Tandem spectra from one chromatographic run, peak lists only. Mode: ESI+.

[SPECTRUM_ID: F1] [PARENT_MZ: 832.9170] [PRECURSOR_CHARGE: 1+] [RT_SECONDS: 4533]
• 832.9188 100
• 184.0727 93
• 300.3253 18
• 356.3874 8
• 328.3566 7
• 272.2939 6
• 814.9077 5
• 296.3295 4
• 124.9998 3
• 185.0771 2
• 268.2990 2
• 282.3128 2
• 352.3905 2
• 310.3456 2

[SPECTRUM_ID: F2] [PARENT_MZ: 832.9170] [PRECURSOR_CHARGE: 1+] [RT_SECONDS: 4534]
• 815.9822 100
• 815.0393 51
• 184.0841 16
• 300.3517 13
• 786.9524 9
• 678.8339 4
• 549.8491 2
• 520.8660 2
• 594.7698 2
• 355.0640 2
• 800.9969 2

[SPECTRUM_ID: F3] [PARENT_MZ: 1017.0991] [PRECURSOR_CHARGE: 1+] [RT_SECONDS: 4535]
• 1000.1631 100
• 982.0961 64
• 999.1879 58
• 964.2028 26
• 961.2335 6
• 924.2065 6
• 941.2966 5
• 844.9752 5
• 957.2051 4
• 982.8109 4
• 651.6729 3
• 930.2438 3
• 946.9194 3
• 631.7456 3

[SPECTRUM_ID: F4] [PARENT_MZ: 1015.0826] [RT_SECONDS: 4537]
• 998.1948 100
• 980.0523 78
• 997.1130 71
• 687.7124 14
• 659.6755 13
• 955.1216 9
• 962.3071 8
• 983.1394 6
• 702.8680 6
• 901.9865 5
• 954.2010 5
• 510.7265 5
• 857.1434 5
• 715.8267 4

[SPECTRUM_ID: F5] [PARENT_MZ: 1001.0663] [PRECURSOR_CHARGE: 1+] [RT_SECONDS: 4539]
• 966.1670 100
• 984.1459 28
• 983.1513 23
• 948.0834 13
• 927.1355 9
• 965.3552 8
• 538.7698 2
• 945.0968 1
• 908.1916 1
• 309.2721 1

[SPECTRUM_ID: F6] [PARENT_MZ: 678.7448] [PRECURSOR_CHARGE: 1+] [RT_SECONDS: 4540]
• 272.2855 100
• 300.3333 81
• 356.3994 14
• 310.3610 10
• 338.4005 8
• 660.9755 8
• 661.7209 7
• 340.4059 7
• 548.7145 5
• 590.7061 5
• 352.3793 3
• 314.3113 2
• 524.6814 2
• 622.7738 2

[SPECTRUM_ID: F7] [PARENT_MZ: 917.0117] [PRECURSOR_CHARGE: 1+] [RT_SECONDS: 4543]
• 900.1218 100
• 899.4579 37
• 898.6118 8
• 882.0539 7
• 818.8702 3
• 342.4070 2
• 211.1882 2
• 633.7982 2
• 881.1642 2
• 632.8602 2
• 594.7858 2
• 223.2692 1
• 195.2036 1
• 676.0065 1

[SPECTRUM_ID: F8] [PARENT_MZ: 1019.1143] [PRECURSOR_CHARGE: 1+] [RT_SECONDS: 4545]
• 1001.2504 100
• 1002.2432 22
• 984.2546 12
• 983.3067 12
• 1000.4948 10
• 745.8281 7
• 964.1614 7
• 719.8306 6
• 966.3718 5
• 922.3644 3
• 605.7808 2
• 620.8159 2
• 970.1520 2
• 963.1617 2

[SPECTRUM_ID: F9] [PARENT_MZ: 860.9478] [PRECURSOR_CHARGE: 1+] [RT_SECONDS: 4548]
• 184.0728 100
• 860.9597 38
• 356.3873 27
• 300.3255 23
• 97.1008 8
• 185.0759 8
• 338.3777 6
• 842.9451 4
• 814.9193 4
• 354.3762 3
• 713.6585 3
• 697.9466 3
• 542.9544 3
• 573.2781 3

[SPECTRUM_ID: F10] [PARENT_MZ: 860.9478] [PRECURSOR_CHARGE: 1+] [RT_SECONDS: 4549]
• 843.9904 100
• 843.0939 17
• 300.3243 2
• 184.1320 2
• 580.7239 2
• 815.0067 2
• 604.7286 1
• 577.0370 1

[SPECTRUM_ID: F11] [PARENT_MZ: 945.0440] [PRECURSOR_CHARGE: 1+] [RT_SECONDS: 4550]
• 928.0532 100
• 927.1340 38
• 910.0671 4
• 370.4313 4
• 239.2358 2
• 650.7962 2
• 300.3325 2
• 253.2546 2
• 913.0670 2
• 225.2600 2
• 636.8182 2
• 620.6467 2
• 925.5802 2
• 621.8348 2

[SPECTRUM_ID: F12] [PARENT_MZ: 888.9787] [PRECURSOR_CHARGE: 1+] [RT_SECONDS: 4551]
• 872.0079 100
• 870.8829 27
• 589.7689 4
• 854.1652 3
• 843.1395 3
• 604.8569 3
• 857.1353 2
• 398.4473 2
• 566.6660 2
• 282.2927 2
• 817.0536 2
• 651.9636 2
• 860.1892 2
• 592.0220 2

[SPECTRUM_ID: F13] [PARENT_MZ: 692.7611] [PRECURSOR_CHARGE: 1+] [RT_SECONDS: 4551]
• 692.7619 100
• 282.3146 13
• 674.7511 6
• 352.3926 6
• 380.4237 6
• 675.7560 2
• 286.3094 2
• 370.4034 1
• 454.4968 1
• 300.3252 1
• 604.6724 1
• 338.3771 1
• 356.3878 1
• 538.5906 1

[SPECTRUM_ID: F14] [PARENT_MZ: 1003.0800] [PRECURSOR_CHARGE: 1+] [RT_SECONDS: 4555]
• 986.1630 100
• 968.1501 39
• 1003.0805 38
• 985.2299 20
• 950.2535 6
• 967.3124 4
• 929.2431 4
• 949.5292 3
• 676.4628 2
• 997.9789 2
• 970.9371 2
• 731.7023 2
• 300.3188 2
• 356.3182 2

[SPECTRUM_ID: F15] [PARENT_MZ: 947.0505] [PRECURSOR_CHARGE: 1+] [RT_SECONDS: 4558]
• 930.0737 100
• 929.2677 26
• 928.3582 11
• 356.4354 7
• 372.3810 4
• 884.0428 4
• 197.1486 2
• 915.1398 2
• 647.5710 2
• 675.7401 2
• 352.2072 2
• 606.7568 2
• 887.3254 2
• 911.0357 2

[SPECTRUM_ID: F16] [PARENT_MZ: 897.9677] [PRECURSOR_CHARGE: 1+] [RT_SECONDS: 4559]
• 880.0031 100
• 841.9882 15
• 799.9251 11
• 687.7943 10
• 771.9837 10
• 701.8141 10
• 743.9066 10
• 871.0120 9
• 575.6593 9
• 729.8206 9
• 645.6922 9
• 813.9483 9
• 617.7326 8
• 785.8580 8

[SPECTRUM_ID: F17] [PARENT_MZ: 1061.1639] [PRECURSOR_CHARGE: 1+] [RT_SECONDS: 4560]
• 1043.2953 100
• 1025.2485 12
• 1042.5372 8
• 1044.1353 7
• 1026.2594 6
• 1006.1968 4
• 1012.3295 3
• 1008.4360 2
• 964.2692 2
• 759.9799 1
• 549.6220 1
• 1059.3484 1

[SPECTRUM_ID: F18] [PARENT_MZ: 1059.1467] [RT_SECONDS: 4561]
• 1042.2860 100
• 1024.2424 80
• 1041.2456 80
• 1006.2605 34
• 984.1516 9
• 998.0013 8
• 804.8996 7
• 731.9577 7
• 297.2368 6
• 790.4376 6
• 980.1786 5
• 347.3346 5
• 806.8885 5
• 513.5293 5

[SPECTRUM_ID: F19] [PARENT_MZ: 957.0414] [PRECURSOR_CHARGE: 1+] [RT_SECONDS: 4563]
• 940.1423 100
• 939.1625 62
• 922.1483 38
• 859.0908 11
• 899.1826 7
• 873.1974 6
• 925.2120 5
• 921.1500 5
• 901.2169 5
• 915.2368 5
• 817.0166 4
• 620.7870 4
• 662.8690 4
• 940.8629 4

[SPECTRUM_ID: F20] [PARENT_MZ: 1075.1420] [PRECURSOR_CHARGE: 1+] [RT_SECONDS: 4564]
• 1075.1407 100
• 1057.1730 56
• 1027.9740 26
• 1040.1942 23
• 1022.1772 22
• 1058.1387 20
• 1010.1622 17
• 775.9258 17
• 997.9172 13
• 991.7298 12
• 690.6603 10
• 800.9016 10
• 1012.1340 9
• 984.2377 9

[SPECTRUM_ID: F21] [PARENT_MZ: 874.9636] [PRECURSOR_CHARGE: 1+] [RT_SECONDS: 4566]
• 858.0016 100
• 857.0988 37
• 575.5288 9
• 689.7339 6
• 577.5082 6
• 603.7052 4
• 601.6216 4
• 618.8055 3
• 562.7339 3
• 590.7691 3
• 552.6039 2
• 839.9601 2
• 856.0971 2
• 338.3375 2

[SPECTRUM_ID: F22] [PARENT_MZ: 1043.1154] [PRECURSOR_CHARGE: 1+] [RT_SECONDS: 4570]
• 1009.2167 100
• 1027.2446 27
• 1026.4124 15
• 991.2419 14
• 970.3672 5
• 1008.2605 3
• 988.1045 2
• 1009.9628 1
• 715.7940 1
• 687.8367 1
• 538.7007 1
• 539.7676 1
• 951.1924 1
• 945.8308 1

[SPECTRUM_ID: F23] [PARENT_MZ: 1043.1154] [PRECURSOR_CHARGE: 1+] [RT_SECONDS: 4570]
• 1016.2781 100
• 549.9115 97
• 997.6627 95
• 163.9613 86
• 187.8747 85
• 295.7385 81
• 436.1535 80
• 649.8107 80
• 464.3510 79
• 123.9922 78
• 997.9210 77
• 705.7081 77
• 383.1605 75
• 553.6077 75

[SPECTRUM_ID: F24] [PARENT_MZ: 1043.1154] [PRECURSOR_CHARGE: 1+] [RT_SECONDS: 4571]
• 1008.2449 100
• 1026.3333 30
• 1025.2834 12
• 990.3439 11
• 1007.2825 5
• 969.2679 5
• 687.7805 2
• 987.4971 1
• 538.7486 1
• 950.2485 1

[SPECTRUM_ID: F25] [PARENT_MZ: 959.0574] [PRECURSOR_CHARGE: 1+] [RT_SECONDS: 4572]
• 942.1405 100
• 941.2841 45
• 924.1747 11
• 940.1638 6
• 659.7424 4
• 899.1580 3
• 342.4138 3
• 631.7258 3
• 861.1542 3
• 687.7592 2
• 267.3095 2
• 594.7737 2
• 646.9934 2
• 603.7987 1

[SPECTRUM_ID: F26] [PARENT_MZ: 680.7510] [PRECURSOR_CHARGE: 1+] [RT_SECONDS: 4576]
• 357.4234 100
• 358.3854 53
• 358.9957 2

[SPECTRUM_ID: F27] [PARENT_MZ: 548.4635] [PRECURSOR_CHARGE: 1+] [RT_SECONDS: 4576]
• 490.3314 100
• 230.7943 29
• 431.9155 27
• 367.6642 26
• 316.2715 26
• 450.1383 26
• 417.4612 23
• 120.8371 23
• 135.8700 22

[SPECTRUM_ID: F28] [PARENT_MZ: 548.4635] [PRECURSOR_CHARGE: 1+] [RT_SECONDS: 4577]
• 530.3934 100
• 531.3507 92
• 490.4599 81
• 475.3755 26
• 313.1781 23
• 264.3203 22
• 492.2482 15
• 513.4073 14
• 414.9648 13
• 260.8395 13
• 411.2546 11
• 532.5433 11
• 474.5102 11
• 306.0053 10

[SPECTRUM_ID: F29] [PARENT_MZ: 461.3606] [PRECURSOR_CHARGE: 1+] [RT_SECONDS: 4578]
• 289.1962 100
• 141.0825 78
• 303.2192 78
• 155.1468 65
• 99.1209 32
• 321.2800 28
• 307.1923 27
• 149.0512 10
• 443.4879 8
• 113.1426 5
• 287.8334 5
• 301.9210 4
• 405.4573 3
• 97.1325 3

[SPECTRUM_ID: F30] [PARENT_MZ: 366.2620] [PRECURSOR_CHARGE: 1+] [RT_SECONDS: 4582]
• 309.1777 100
• 340.1402 40
• 348.3960 31
• 349.3317 24
• 308.3661 17
• 278.2199 12
• 331.3465 11
• 284.3086 10
• 95.0951 9
• 323.2152 7
• 321.3496 6
• 292.1994 6
• 295.1794 5
• 306.3702 5

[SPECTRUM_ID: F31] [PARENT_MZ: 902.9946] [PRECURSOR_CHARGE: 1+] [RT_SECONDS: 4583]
• 886.0868 100
• 885.1522 27
• 603.6226 12
• 590.7635 5
• 591.8407 3
• 647.8449 3
• 646.9355 2

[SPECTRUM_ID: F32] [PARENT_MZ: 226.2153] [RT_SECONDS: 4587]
• 208.1899 100
• 180.2036 81
• 169.1764 52
• 166.2141 36
• 209.2054 35
• 141.1358 27
• 58.0377 18
• 185.0840 16
• 138.1524 14
• 167.2047 12
• 151.1655 12
• 194.1796 7
• 87.0936 4
• 123.1064 4

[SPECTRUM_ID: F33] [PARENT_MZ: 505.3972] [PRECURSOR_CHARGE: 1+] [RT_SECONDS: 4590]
• 111.9067 100
• 341.0477 96
• 268.2448 96
• 465.9890 88

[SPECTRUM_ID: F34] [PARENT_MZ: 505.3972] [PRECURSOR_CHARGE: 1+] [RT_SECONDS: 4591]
• 487.5141 100
• 496.8730 44
• 488.4169 38
• 351.3005 32
• 249.2188 17
• 478.4390 15
• 449.4418 14
• 486.3804 13
• 174.9691 13
• 489.2855 12
• 377.4204 12
• 371.3445 11
• 459.4907 9
• 492.0916 8

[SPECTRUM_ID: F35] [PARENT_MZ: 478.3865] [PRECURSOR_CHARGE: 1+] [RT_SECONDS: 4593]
• 460.4289 100
• 461.3870 51
• 421.1497 22
• 168.1440 18
• 431.9726 14
• 360.4160 10
• 443.3492 10
• 404.4857 9
• 408.4540 9
• 292.1338 8
• 418.4506 8
• 137.1790 8
• 434.4694 8
• 279.2705 7

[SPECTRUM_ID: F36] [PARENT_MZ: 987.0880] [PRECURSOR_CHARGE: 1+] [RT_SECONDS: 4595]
• 970.1423 100
• 969.0618 30
• 687.7646 6
• 952.2014 5
• 951.1486 3
• 659.7833 2
• 370.4382 2
• 867.5863 2
• 237.1972 2
• 609.5838 2
• 523.4893 2
• 903.2866 2
• 605.8142 2
• 715.8071 2

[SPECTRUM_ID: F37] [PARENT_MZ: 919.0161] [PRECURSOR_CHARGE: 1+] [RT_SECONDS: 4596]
• 902.2190 100
• 901.3129 40
• 900.1848 12
• 619.7665 5
• 680.8173 5
• 884.0372 5
• 858.9592 4
• 786.8529 4
• 549.6334 4
• 638.7187 3
• 874.2994 3
• 666.9809 3
• 562.7759 3
• 618.9944 3

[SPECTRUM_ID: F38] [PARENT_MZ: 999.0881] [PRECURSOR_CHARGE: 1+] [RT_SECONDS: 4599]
• 999.0839 100
• 981.0824 68
• 982.1001 42
• 964.2055 26
• 957.1266 15
• 941.0700 12
• 900.9762 9
• 943.3033 8
• 914.9778 7
• 939.0914 6
• 771.8793 4
• 963.0685 4
• 966.9811 4
• 942.6865 4

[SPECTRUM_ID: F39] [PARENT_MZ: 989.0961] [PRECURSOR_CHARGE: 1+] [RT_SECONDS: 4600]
• 971.9484 100
• 970.9376 25
• 356.4138 6
• 662.6999 4
• 926.0728 4
• 633.6782 4
• 980.6633 3
• 863.0004 3
• 803.7004 3
• 372.3860 3
• 928.2341 3
• 689.7068 3
• 942.1077 2
• 631.5202 2

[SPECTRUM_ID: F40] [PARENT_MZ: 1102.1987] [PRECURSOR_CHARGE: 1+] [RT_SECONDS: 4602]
• 1085.2743 100
• 1067.2964 12
• 1068.3303 9
• 1086.2253 4
• 1048.0985 3
• 1054.2733 2
• 1050.3882 2
• 1047.1731 1
• 1006.3038 1

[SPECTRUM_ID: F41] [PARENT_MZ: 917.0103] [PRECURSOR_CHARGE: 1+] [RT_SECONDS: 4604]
• 900.0616 100
• 899.2421 29
• 898.4170 5
• 871.1089 3
• 605.6601 2
• 882.0709 2
• 465.4790 1
• 830.0701 1
• 812.8613 1
• 644.8045 1
• 227.0919 1
• 577.6927 1
• 239.1965 1
• 341.4148 1

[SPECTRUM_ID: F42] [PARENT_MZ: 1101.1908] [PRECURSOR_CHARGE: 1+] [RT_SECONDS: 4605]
• 1084.1937 100
• 1066.2136 98
• 1083.2092 54
• 1048.2206 49
• 1038.1586 8
• 801.9008 7
• 689.6746 6
• 1024.8459 5
• 1025.7883 5
• 1064.7816 5
• 1045.3486 5
• 829.9722 5
• 1043.3702 4
• 1046.0199 4

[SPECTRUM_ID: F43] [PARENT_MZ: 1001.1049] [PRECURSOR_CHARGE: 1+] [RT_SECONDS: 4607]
• 984.1042 100
• 983.2148 85
• 966.2296 33
• 965.1655 11
• 816.1302 9
• 955.2957 8
• 894.2567 7
• 943.1443 6
• 945.2315 6
• 422.3524 5
• 872.3088 5
• 903.2081 5
• 969.0996 5
• 692.9372 5

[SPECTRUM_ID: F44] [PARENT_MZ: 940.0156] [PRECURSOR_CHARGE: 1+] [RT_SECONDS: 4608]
• 922.0909 100
• 870.0620 10
• 913.1650 10
• 827.8811 9
• 884.1038 7
• 813.9853 7
• 923.1808 7
• 645.7614 7
• 715.9711 7
• 701.9286 7
• 856.1146 7
• 785.9607 7
• 687.9056 7
• 603.6963 6

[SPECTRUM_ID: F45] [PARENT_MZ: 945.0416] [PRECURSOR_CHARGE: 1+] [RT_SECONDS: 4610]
• 928.1152 100
• 927.2963 27
• 926.0139 2

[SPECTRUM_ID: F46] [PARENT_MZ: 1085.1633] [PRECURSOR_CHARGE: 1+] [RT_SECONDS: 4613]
• 1011.1069 100
• 844.8395 60
• 147.8401 60
• 545.2810 57
• 961.4219 57
• 229.9653 57
• 505.6821 56
• 264.9371 54
• 266.1912 54
• 220.9138 53
• 166.0119 51
• 548.3140 50
• 169.1808 50
• 264.1233 49

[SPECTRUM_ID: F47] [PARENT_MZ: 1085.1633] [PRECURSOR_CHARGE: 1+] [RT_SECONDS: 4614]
• 1050.2009 100
• 1068.2190 30
• 1032.2461 16
• 1067.2761 14
• 1049.4874 8
• 1011.1408 5
• 1051.0238 1
• 832.6639 1
• 992.2048 1

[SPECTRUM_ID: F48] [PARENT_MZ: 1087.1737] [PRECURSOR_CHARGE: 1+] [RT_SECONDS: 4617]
• 1052.2546 100
• 1070.2732 77
• 1034.2877 21
• 1069.5232 13
• 1013.3814 3
• 1029.7599 2
• 1032.4456 2
• 946.3903 2
• 1067.9716 2
• 1045.0720 2
• 897.2099 1
• 1031.2961 1
• 371.2360 1
• 830.7675 1

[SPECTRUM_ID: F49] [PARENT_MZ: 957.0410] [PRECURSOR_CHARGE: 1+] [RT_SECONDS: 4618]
• 957.0402 100
• 123.1165 7
• 939.0137 7
• 111.1165 6
• 151.1473 5
• 109.1001 5
• 165.1630 4
• 95.0849 4
• 93.0308 4
• 855.3187 4
• 358.7606 3
• 404.7631 3
• 843.4837 3
• 479.7365 3

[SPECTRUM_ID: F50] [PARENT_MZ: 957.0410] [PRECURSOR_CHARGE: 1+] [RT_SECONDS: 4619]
• 940.0917 100
• 939.1302 35
• 922.1785 28
• 921.1162 4
• 923.0244 3
• 844.1133 3
• 938.1011 3
• 701.9130 2
• 940.7452 2
• 926.1835 2
• 645.8509 2
• 207.1844 2
• 757.9617 2
• 697.8759 1

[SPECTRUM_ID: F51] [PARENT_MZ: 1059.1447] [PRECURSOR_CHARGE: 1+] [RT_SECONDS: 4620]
• 201.1256 100
• 530.5667 56
• 772.2792 53
• 911.7704 47
• 1038.8660 44
• 539.8354 44
• 331.7003 44
• 475.1719 42
• 1045.4744 42
• 455.5469 42
• 129.9284 42
• 686.5562 41
• 743.6954 40
• 284.1961 39

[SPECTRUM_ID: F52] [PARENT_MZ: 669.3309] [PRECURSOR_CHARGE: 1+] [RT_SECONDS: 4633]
• 652.4241 100
• 295.3092 64
• 552.7147 35
• 651.7623 27
• 340.0960 22
• 650.7787 10
• 277.3206 7
• 339.1696 4
• 550.8714 3
• 401.2647 2
• 606.7729 2
• 553.6592 2
• 237.2037 2
• 123.1131 2

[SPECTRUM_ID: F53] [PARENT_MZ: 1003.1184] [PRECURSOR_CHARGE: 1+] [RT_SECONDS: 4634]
• 986.1943 100
• 985.2807 62
• 964.5564 11
• 356.4363 9
• 945.8139 9
• 967.1006 9
• 722.9747 8
• 734.9323 7
• 728.8853 6
• 959.0496 6
• 726.8828 6
• 746.9727 5
• 816.7072 5
• 685.7004 5

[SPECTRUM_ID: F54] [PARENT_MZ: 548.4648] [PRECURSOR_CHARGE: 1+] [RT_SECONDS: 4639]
• 490.4395 100
• 530.6224 84
• 531.5683 74
• 540.0978 22
• 475.1972 21
• 237.2550 19
• 532.2294 18
• 313.3723 18
• 306.2749 17
• 488.3290 14
• 219.2563 14
• 424.4435 11
• 478.5075 11
• 386.2695 11

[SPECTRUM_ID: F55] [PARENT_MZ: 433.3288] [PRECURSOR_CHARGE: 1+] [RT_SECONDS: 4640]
• 289.2084 100
• 275.0779 99
• 127.1229 94
• 141.1187 86
• 85.1018 52
• 307.2773 38
• 293.1783 29
• 149.0648 17
• 416.2187 13
• 320.9971 10
• 415.3630 10
• 323.0834 8
• 288.2778 4
• 417.2603 4

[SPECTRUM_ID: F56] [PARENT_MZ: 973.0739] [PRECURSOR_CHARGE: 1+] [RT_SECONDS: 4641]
• 956.1982 100
• 955.1475 96
• 939.3128 16
• 860.1216 16
• 941.1965 14
• 703.8632 13
• 689.6686 11
• 732.0016 9
• 916.9209 9
• 882.1400 9
• 537.7857 9
• 692.7555 8
• 608.7980 8
• 830.0090 8

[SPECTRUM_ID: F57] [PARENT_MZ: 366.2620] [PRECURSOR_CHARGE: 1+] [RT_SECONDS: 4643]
• 309.0840 100
• 349.3542 40
• 348.2432 28
• 340.2671 16
• 350.1306 8
• 268.1366 5
• 152.1886 5
• 320.3939 4
• 319.3440 4
• 281.3084 4
• 309.7921 4
• 261.1151 3
• 241.0085 2
• 153.1986 2

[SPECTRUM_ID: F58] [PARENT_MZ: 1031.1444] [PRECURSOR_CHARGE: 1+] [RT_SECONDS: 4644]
• 1014.2468 100
• 1013.1062 36
• 750.9797 5
• 764.8564 5
• 996.1605 5
• 370.4438 5
• 968.3589 4
• 1001.4526 4
• 624.8883 3
• 895.5293 3
• 622.8344 2
• 998.4364 2
• 496.7886 2
• 197.1214 2

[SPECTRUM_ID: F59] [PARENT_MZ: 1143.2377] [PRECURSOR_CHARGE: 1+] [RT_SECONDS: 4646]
• 1125.3550 100
• 1108.3114 54
• 1126.4723 48
• 1087.4048 19
• 1098.4333 18
• 891.7035 16
• 1067.4728 9
• 1083.3235 8
• 635.7030 7
• 1073.4220 7
• 639.4581 7
• 536.4061 7
• 1029.3187 6
• 667.7146 6

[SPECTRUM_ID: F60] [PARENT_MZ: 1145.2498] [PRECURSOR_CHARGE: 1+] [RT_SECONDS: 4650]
• 1127.3727 100
• 1090.2787 24
• 1128.4562 16
• 1089.5702 13
• 1069.3102 13
• 1110.3717 10
• 852.0048 8
• 1109.5385 7
• 1122.7125 6
• 819.9604 5
• 371.1418 5
• 1019.2707 5
• 607.8061 5
• 897.3419 5

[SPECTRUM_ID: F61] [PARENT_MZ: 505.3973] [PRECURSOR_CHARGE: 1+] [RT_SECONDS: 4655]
• 505.3974 100
• 487.4525 68
• 497.0852 25
• 488.4001 22
• 463.3709 17
• 406.3153 17
• 367.3661 14
• 478.7295 11
• 179.0144 11
• 411.3572 10
• 257.1681 8
• 445.0946 8
• 446.2634 8
• 469.4672 7

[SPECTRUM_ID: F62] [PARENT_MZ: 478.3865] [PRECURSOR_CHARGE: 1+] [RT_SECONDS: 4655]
• 360.8382 100
• 419.8513 82
• 167.9929 37
• 102.1273 36
• 263.9018 26
• 322.9141 26
• 304.9011 19
• 103.1305 12
• 245.8887 10
• 418.8607 7
• 94.0836 6
• 216.9928 6
• 442.9333 5
• 111.9982 5

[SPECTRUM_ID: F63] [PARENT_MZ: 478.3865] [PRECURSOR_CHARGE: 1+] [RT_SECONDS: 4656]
• 460.3964 100
• 461.4237 47
• 421.2048 20
• 418.3589 19
• 167.9569 16
• 419.1428 12
• 433.4749 11
• 420.0928 10
• 462.2327 9
• 194.1289 9
• 151.1819 9
• 165.1974 8
• 351.1801 6
• 417.2303 6

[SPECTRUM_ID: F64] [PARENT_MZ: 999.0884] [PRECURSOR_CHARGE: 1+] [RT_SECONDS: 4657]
• 999.0861 100
• 109.1019 5
• 479.1681 5
• 195.8364 5
• 350.3656 5
• 139.8416 5
• 391.3477 4
• 914.5732 4
• 214.1643 4
• 685.7085 4
• 214.1786 4

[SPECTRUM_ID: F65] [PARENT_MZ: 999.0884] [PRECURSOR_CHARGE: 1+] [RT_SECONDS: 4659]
• 982.2388 100
• 981.1759 53
• 964.2180 17
• 543.7847 5
• 963.2382 5
• 882.0231 4
• 901.1513 4
• 746.9768 4
• 674.1700 3
• 967.3090 3
• 969.0604 3
• 745.7007 3
• 898.6260 3
• 800.0840 3

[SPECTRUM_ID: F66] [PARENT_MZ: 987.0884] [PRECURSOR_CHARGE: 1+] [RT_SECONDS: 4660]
• 987.0990 100
• 970.0871 68
• 969.1040 13
• 674.8107 4
• 941.0328 4
• 968.0311 3
• 632.9786 3
• 776.4448 3
• 952.2160 2
• 931.2585 2
• 300.2241 2
• 355.3318 2
• 676.0942 2
• 693.8514 2

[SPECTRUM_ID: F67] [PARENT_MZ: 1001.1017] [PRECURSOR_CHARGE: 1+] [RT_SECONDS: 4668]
• 984.2902 100
• 983.2631 38
• 966.1711 13
• 928.3849 4
• 207.9002 4
• 847.2709 4
• 678.8238 4
• 716.8464 4
• 964.8384 4
• 565.5903 3
• 589.7144 3
• 661.7789 3
• 843.7711 3
• 967.2632 3

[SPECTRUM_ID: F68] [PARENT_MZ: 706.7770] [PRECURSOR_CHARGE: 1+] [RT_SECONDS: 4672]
• 576.7437 100
• 338.4058 71
• 548.6698 44
• 282.3092 41
• 577.7907 31
• 578.7470 27
• 594.7404 26
• 538.6812 25
• 618.7829 13
• 300.2990 8
• 339.3996 8
• 552.7520 7
• 595.7847 6
• 384.4180 6

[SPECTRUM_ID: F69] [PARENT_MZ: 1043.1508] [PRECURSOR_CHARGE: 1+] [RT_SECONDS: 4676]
• 1026.2362 100
• 1025.2533 49
• 1008.2344 15
• 715.7535 5
• 747.0169 4
• 687.8900 3
• 930.4133 3
• 958.0963 3
• 983.2903 3
• 1023.9722 3
• 771.6935 3
• 1007.1846 3
• 990.1784 3
• 945.3647 3

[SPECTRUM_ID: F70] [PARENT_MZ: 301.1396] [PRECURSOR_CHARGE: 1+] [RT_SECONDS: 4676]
• 301.1400 100
• 282.3147 23
• 240.2317 16
• 283.3181 10
• 157.9719 3
• 103.0272 2
• 156.0072 2
• 192.0324 2
• 97.1005 2
• 221.1245 2

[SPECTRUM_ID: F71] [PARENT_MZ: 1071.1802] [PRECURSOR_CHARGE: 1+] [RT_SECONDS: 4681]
• 1054.2910 100
• 1053.3040 48
• 1035.6067 8
• 1013.3274 7
• 1011.7967 5
• 1034.6185 4
• 973.1912 4
• 1025.1493 4
• 356.4200 4
• 1051.5510 4
• 947.2807 3
• 942.0836 3
• 1040.4100 3
• 964.3497 3

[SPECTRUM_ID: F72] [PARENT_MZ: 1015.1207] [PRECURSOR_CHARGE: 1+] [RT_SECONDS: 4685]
• 998.1650 100
• 997.1215 42
• 980.2600 24
• 955.1353 21
• 603.5270 18
• 981.2958 14
• 788.7786 13
• 711.8943 13
• 538.8745 13
• 983.6797 13
• 930.9254 11
• 856.9478 11
• 978.8047 10
• 575.5291 10

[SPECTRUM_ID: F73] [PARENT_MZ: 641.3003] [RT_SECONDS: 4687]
• 624.1171 100
• 267.3110 45
• 340.0178 17
• 524.6558 10
• 622.8898 6
• 624.7233 6
• 583.5593 4
• 621.9124 3
• 496.5675 3
• 632.5056 3
• 283.1562 2
• 589.5963 2
• 269.1471 2
• 605.8596 2

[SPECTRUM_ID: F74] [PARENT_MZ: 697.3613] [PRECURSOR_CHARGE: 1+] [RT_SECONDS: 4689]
• 323.3134 100
• 680.4291 81
• 679.6942 49
• 580.7396 47
• 305.3179 24
• 339.9103 23
• 566.6252 13
• 637.4856 11
• 678.7261 11
• 552.5964 7
• 311.3080 7
• 689.1179 7
• 688.2205 5
• 639.5035 4

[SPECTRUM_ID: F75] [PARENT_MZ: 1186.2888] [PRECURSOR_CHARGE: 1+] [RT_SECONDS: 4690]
• 1169.5022 100
• 1168.4979 8
• 1170.2545 8
• 1138.5146 7
• 1130.1797 7
• 1132.2212 7
• 945.9313 6
• 1043.2166 6
• 1130.9738 6
• 1090.4149 5
• 624.7628 5
• 711.8135 5
• 977.1996 5
• 519.9020 4

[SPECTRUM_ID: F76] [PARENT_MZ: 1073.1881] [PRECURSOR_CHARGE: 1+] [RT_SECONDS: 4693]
• 1056.1810 100
• 1055.1431 28
• 356.4334 9
• 1063.9565 4
• 211.1975 4
• 253.3121 4
• 877.8937 3
• 1007.1644 3
• 1012.8539 3
• 1010.2988 2
• 854.9929 2
• 964.1514 2
• 747.8497 2
• 1033.2040 2

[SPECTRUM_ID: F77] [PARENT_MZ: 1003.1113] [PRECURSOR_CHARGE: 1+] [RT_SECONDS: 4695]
• 986.1146 100
• 985.2198 43
• 984.2883 27
• 638.6954 19
• 942.2192 15
• 576.7607 15
• 738.9044 12
• 655.7457 10
• 943.0875 9
• 535.7737 9
• 959.0488 9
• 986.7435 8
• 608.8575 7
• 797.1485 7

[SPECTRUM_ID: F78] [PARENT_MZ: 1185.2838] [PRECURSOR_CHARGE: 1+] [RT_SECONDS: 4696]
• 1168.4771 100
• 1167.5184 77
• 1132.3842 50
• 1150.5015 39
• 799.0440 18
• 1074.6182 18
• 1183.3041 16
• 766.9305 13
• 1075.2244 13
• 874.1387 13
• 1129.5090 11
• 606.5711 10
• 708.6122 10
• 303.2894 10

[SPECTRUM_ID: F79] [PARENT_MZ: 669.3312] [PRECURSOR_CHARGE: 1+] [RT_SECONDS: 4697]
• 652.3527 100
• 295.3285 69
• 340.0717 30
• 552.7776 27
• 651.3658 22
• 277.3291 8
• 436.1331 5
• 660.8862 5
• 440.5137 3
• 609.4825 3
• 341.1920 2
• 343.4022 2
• 165.1701 2
• 293.1458 2

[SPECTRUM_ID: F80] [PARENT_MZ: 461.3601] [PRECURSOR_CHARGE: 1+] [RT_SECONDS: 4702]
• 289.1243 100
• 141.1595 90
• 303.1456 83
• 155.1290 72
• 307.2513 46
• 321.1430 35
• 149.0666 10
• 403.3601 5
• 167.0577 3
• 444.3846 3
• 289.9840 2
• 286.9567 1
• 445.2121 1
• 215.1469 1

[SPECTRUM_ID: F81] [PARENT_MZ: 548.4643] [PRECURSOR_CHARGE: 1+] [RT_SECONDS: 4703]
• 490.4577 100
• 531.5415 88
• 530.5392 68
• 512.5956 23
• 313.3832 15
• 488.2639 13
• 461.3421 12
• 408.8199 12
• 237.0467 11
• 502.3894 10
• 461.9828 10
• 311.3547 10
• 492.5083 10
• 539.9764 10

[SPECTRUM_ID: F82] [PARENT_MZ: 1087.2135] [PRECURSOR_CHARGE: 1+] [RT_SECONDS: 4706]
• 1069.6562 100
• 1070.3806 80
• 730.6052 35
• 1052.0922 24
• 1075.6416 20
• 1068.8453 20
• 328.3810 19
• 1002.4384 19
• 1055.3319 18
• 1013.0490 18
• 902.4963 17
• 993.9745 16
• 1023.9885 16
• 624.7288 15

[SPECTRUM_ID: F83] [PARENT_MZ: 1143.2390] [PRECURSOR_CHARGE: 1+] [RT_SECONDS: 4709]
• 1127.3920 100
• 1126.3058 8
• 861.8403 5
• 891.8000 5
• 773.9864 3
• 1108.4745 3
• 1056.3629 2
• 1033.2776 2
• 906.3254 2
• 538.6100 2
• 1091.3939 2
• 1060.2639 2
• 1109.2832 2
• 1018.2585 2

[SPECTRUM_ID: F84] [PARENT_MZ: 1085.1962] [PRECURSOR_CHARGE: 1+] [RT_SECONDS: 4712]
• 1068.2599 100
• 1067.2115 52
• 1050.2825 21
• 833.7183 6
• 928.2477 5
• 957.3574 5
• 847.8712 5
• 286.3081 4
• 1053.4021 4
• 916.1270 4
• 698.9155 4
• 805.1067 4
• 1027.6855 4
• 403.3218 4

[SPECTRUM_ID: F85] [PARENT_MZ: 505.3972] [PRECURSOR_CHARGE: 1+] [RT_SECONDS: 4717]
• 487.4555 100
• 496.7059 30
• 488.4162 25
• 473.5220 18
• 151.1181 16
• 367.3912 15
• 449.5323 15
• 186.1763 13
• 137.1371 13
• 445.4025 13
• 351.1732 12
• 429.5056 12
• 483.1960 11
• 369.4404 8

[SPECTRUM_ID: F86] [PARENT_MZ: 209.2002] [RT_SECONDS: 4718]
• 149.0267 100
• 191.0573 75
• 167.0970 53
• 168.0757 3
• 206.2107 2

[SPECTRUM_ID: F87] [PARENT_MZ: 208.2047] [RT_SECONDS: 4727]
• 208.2052 100
• 100.1117 1

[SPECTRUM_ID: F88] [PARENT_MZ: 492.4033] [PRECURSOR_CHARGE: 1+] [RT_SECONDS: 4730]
• 474.3785 100
• 447.4512 66
• 475.5269 56
• 434.4018 37
• 483.7368 33
• 387.2274 27
• 109.1229 23
• 370.4395 20
• 379.1827 18
• 451.3055 18
• 456.4955 17
• 391.2081 16
• 376.2093 14
• 445.9807 12

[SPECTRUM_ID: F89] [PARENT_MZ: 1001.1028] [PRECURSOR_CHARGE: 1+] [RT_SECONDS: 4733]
• 984.1101 100
• 983.0980 68
• 972.0430 18
• 971.1603 7
• 966.1120 5
• 562.2401 4
• 520.6833 4
• 703.7457 4
• 941.7593 4
• 839.5571 4
• 601.7937 3
• 664.7031 3
• 914.0576 3
• 753.5443 3

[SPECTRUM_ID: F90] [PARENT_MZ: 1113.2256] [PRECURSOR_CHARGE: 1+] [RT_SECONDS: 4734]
• 1096.3403 100
• 1095.5289 77
• 1094.2155 13
• 1078.2039 12
• 605.5300 10
• 1053.2950 7
• 1055.1946 6
• 433.4487 6
• 253.2927 5
• 899.6850 5
• 281.1877 4
• 993.2219 4
• 519.3442 4
• 1022.3914 4

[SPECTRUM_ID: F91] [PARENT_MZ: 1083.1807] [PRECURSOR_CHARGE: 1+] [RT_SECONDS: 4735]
• 1066.3558 100
• 1065.3038 65
• 1048.4559 19
• 985.2860 12
• 870.0355 11
• 926.1520 11
• 1041.4385 7
• 1026.4325 6
• 830.1666 6
• 1074.6677 6
• 828.2631 5
• 674.8535 5
• 865.0560 5
• 1005.2086 5

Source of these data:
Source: Homo sapiens
Acquired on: LTQ Orbitrap Velos
Extract: MPLEx chloroform phase (lipids)
Method: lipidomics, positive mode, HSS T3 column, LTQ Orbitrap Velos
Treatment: icMERS-CoV infection
Material: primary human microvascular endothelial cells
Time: 12 h
Dataset: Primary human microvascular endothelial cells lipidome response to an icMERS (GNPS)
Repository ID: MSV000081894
